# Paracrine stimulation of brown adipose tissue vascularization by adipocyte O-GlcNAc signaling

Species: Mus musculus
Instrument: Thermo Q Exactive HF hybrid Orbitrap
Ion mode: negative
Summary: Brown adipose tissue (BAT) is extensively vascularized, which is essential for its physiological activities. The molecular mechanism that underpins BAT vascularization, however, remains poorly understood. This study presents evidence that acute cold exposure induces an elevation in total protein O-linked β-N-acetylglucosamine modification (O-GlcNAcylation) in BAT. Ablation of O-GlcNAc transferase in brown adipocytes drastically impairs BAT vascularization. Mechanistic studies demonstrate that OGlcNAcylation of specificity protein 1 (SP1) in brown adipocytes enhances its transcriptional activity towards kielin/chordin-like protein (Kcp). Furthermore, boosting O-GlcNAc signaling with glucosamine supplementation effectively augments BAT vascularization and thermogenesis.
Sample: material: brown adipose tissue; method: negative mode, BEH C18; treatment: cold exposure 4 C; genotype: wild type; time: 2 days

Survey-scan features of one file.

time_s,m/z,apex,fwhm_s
575,694.3000,3.5e4,3
575,397.1585,1.9e4,4
575,410.2911,1.7e4,4
575,249.9756,1.4e4,4
576,84.8014,1.4e5,4
576,386.2369,7.5e4,3
576,183.0101,5.3e4,5
576,84.8023,4.4e4,4
576,864.4899,3.9e4,4
576,341.2697,3.2e4,4
576,660.2539,3.1e4,9
576,85.0523,2.9e4,4
576,596.2997,2.1e4,4
576,788.5267,1.4e4,15
576,141.0848,1.6e5,3
576,433.2594,1.2e5,3
576,342.2648,9.2e4,3
576,858.5364,7.3e4,3
576,524.2595,7.2e4,2
576,524.2544,7.1e4,2
576,90.5608,5.4e4,3
576,700.3078,5.4e4,4
576,554.3022,5.3e4,3
576,412.2523,4.9e4,2
576,653.3019,3.6e4,2
576,131.3224,3.3e4,3
576,581.3207,2.7e4,4
576,833.6029,1.4e4,10
577,632.3199,3.2e5,4
577,656.3212,2.3e5,3
577,504.3089,1.7e5,3
577,303.2328,1.1e5,4
577,125.0716,8.7e4,3
577,468.3329,7.4e4,2
577,338.7771,3.9e4,4
577,453.2970,3.2e4,2
577,339.6262,2.5e4,5
577,144.1031,2.2e4,2
577,430.2246,1.9e4,2
577,125.3223,1.9e4,2
